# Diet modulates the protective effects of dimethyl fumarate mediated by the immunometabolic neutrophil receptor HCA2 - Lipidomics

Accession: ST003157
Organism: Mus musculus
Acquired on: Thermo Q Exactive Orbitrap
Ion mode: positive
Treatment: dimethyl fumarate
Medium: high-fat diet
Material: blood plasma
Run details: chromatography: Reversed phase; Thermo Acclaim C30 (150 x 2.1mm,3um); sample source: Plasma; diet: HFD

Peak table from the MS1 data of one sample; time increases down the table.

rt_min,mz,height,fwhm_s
22.48,894.8893,5.4e6,12
22.48,878.8673,3.6e5,9
22.48,607.5688,2.4e5,9
22.48,902.8921,2.1e5,13
22.52,899.8440,4.7e6,9
22.52,1068.9942,1.3e6,13
22.52,650.6553,8.2e5,9
22.52,1073.9497,3.2e5,11
22.52,651.6107,2.5e5,8
22.55,990.9470,3.6e6,11
22.55,1016.9626,2.1e6,15
22.55,1095.0110,2.0e6,10
22.55,1042.9788,1.3e6,13
22.55,995.9026,1.1e6,11
22.55,1021.9188,6.8e5,14
22.55,1099.9661,6.4e5,10
22.55,1047.9342,4.2e5,13
22.55,960.9377,4.2e5,18
22.55,972.8821,3.5e5,8
22.55,1101.9739,2.3e5,8
22.59,965.9356,8.7e5,10
22.59,934.9220,7.2e5,11
22.59,969.8885,4.5e5,12
22.59,661.6507,2.4e5,14
22.59,1133.0272,2.0e5,8
22.62,939.8772,5.8e5,11
22.62,901.7323,1.9e5,57
22.65,1331.2583,2.6e6,9
22.65,1336.2118,6.6e5,9
22.65,1083.0128,6.5e5,10
22.65,913.8623,5.2e5,9
22.65,908.9069,4.4e5,9
22.65,965.8918,2.8e5,15
22.65,1087.9672,2.6e5,9
22.67,979.9080,1.3e6,15
22.67,1056.9955,5.0e5,12
22.67,1004.9635,4.4e5,12
22.67,1121.0262,3.1e5,19
22.67,890.8956,2.3e5,14
22.67,1061.9508,1.9e5,12
22.71,974.9533,1.7e6,15
22.71,1109.0274,7.9e5,8
22.71,1030.9792,3.6e5,16
22.71,1113.9822,2.6e5,8
22.73,1000.9683,4.9e5,15
22.73,1005.9226,2.7e5,15
22.76,948.9371,3.5e6,10
22.76,953.8921,2.7e6,10
22.76,675.6683,1.3e6,12
22.76,1147.0425,4.4e5,10
22.76,931.9099,3.4e5,10
22.79,1097.0266,2.2e6,9
22.79,649.6524,1.9e6,9
22.79,1101.9819,8.3e5,9
22.79,1044.9954,7.3e5,15
22.79,898.7904,6.6e5,88
22.81,922.9214,1.8e6,9
22.81,927.8762,1.8e6,9
22.81,1071.0110,1.4e6,11
22.81,677.6829,4.9e5,11
22.81,1075.9660,4.6e5,11
22.84,1123.0428,1.7e6,9
22.84,1018.9795,7.6e5,11
22.84,1127.9979,6.1e5,9
22.84,1023.9346,2.9e5,11
22.88,992.9636,5.1e5,10
22.88,1049.9511,2.5e5,15
22.91,962.9536,2.5e5,12
22.91,967.9086,2.3e5,12
22.94,1111.0436,9.7e5,9
22.94,316.1883,4.5e5,875
22.94,1399.3214,3.8e5,7
22.94,1059.0113,2.7e5,13
22.96,1085.0276,5.4e5,12
22.96,1115.9991,3.2e5,11
22.96,936.9383,1.9e5,7
22.98,1149.0588,2.4e5,10
22.98,1089.9831,2.0e5,12
23.01,1007.9394,2.1e5,16
23.08,976.9686,7.8e5,10
23.08,981.9234,7.6e5,9
23.08,1073.0267,6.8e5,11
23.08,903.7464,3.0e5,91
23.08,1077.9827,2.5e5,15
23.10,1125.0581,1.9e6,8
23.10,1130.0132,7.2e5,8
23.10,877.7309,2.2e5,77
23.13,1099.0426,1.2e6,11
23.13,950.9528,6.7e5,8
23.13,955.9069,6.0e5,9
23.13,677.6845,4.8e5,9
23.13,1103.9979,4.2e5,14
23.13,1002.9850,3.1e5,18
23.16,1047.0107,3.7e5,9
23.16,1151.0729,3.4e5,10
23.18,879.7451,3.0e5,127
23.21,1020.9946,3.5e5,11
23.24,1087.0429,2.7e5,11
23.27,1113.0584,3.0e5,13
23.27,1139.0741,2.7e5,9
23.36,905.7606,2.6e5,133
23.39,1127.0741,5.7e5,14
23.39,1132.0290,2.4e5,13
23.41,1101.0583,4.7e5,11
23.41,1106.0138,2.2e5,9
23.44,1153.0892,3.8e5,10
23.44,1009.9540,2.1e5,9
23.44,1004.9996,2.0e5,11
25.36,1501.4204,4.2e5,12
25.36,1506.3738,2.2e5,12
25.91,1529.4502,3.3e5,11
25.93,1569.4819,2.4e5,11
25.97,671.5743,2.7e5,5
26.55,1597.5140,2.2e5,11
29.80,695.5742,4.2e5,5
32.31,695.5738,3.9e5,6
32.31,874.7852,2.3e5,6
32.31,369.3512,2.3e5,7
32.31,898.7881,2.1e5,6
32.31,690.6188,2.1e5,6
33.22,695.5734,5.0e5,5
33.22,369.3510,4.4e5,5
33.22,690.6181,3.5e5,5
33.22,874.7852,2.5e5,5
33.22,900.8017,2.2e5,5
33.86,695.5742,3.0e5,5
34.57,695.5736,2.6e5,12
34.57,369.3511,1.9e5,11
35.41,521.5117,2.5e5,874
35.43,553.5563,2.1e5,402
35.52,549.5428,2.3e5,869
35.54,520.5271,2.7e5,427
35.89,636.6472,2.5e5,387
35.98,580.5846,3.5e5,424
36.01,369.3509,2.8e5,6
36.01,695.5735,2.0e5,6
36.01,690.6180,2.0e5,11
36.10,493.4986,2.1e5,383
36.32,552.5533,4.9e5,448
36.32,465.4673,2.0e5,446
36.48,524.5221,4.2e5,455
36.50,464.4644,5.8e5,440
36.50,608.6159,3.1e5,402
36.61,492.4957,5.1e5,438
36.74,702.8614,9.3e5,9
36.74,634.8741,8.6e5,9
36.74,852.8518,8.4e5,9
36.74,566.8869,8.4e5,9
36.74,920.8392,8.2e5,9
36.74,716.8770,8.2e5,9
36.74,988.8265,8.1e5,9
36.74,256.2988,7.9e5,9
36.74,648.8897,7.6e5,9
36.74,580.9024,7.6e5,9
36.74,784.8642,7.4e5,9
36.74,498.8994,7.0e5,9
36.74,838.8357,6.9e5,9
36.74,770.8485,6.7e5,9
36.74,1056.8140,6.7e5,9
36.74,906.8230,6.5e5,9
36.74,444.9278,6.3e5,9
36.74,430.9123,6.3e5,9
36.74,974.8106,6.2e5,9
36.74,512.9151,5.8e5,9
36.74,1124.8012,5.5e5,9
36.74,1042.7982,4.7e5,9
36.74,1192.7880,4.4e5,9
36.74,934.8556,4.3e5,9
36.74,866.8678,4.0e5,10
36.74,1002.8428,3.9e5,9
36.74,1070.8310,3.7e5,9
36.74,1110.7852,3.4e5,9
36.74,798.8802,3.1e5,10
36.74,1260.7759,3.1e5,9
36.74,1138.8186,2.8e5,9
36.74,662.9054,2.8e5,10
36.74,509.9193,2.7e5,16
36.74,730.8933,2.7e5,10
36.74,1178.7718,2.6e5,9
36.74,509.8824,2.6e5,10
36.74,594.9181,2.5e5,10
36.74,1206.8054,2.4e5,9
36.74,1328.7648,2.3e5,9
36.74,458.9437,2.1e5,10
36.74,954.8330,2.1e5,9
36.74,555.8877,2.0e5,10
36.74,1274.7936,2.0e5,9
36.74,526.9309,1.9e5,10
36.74,1396.7526,1.9e5,11
36.74,541.8727,1.9e5,14
36.74,947.8249,1.9e5,10
36.74,1015.8119,1.9e5,9
36.78,331.0442,2.8e5,7
36.81,411.0933,2.3e5,13
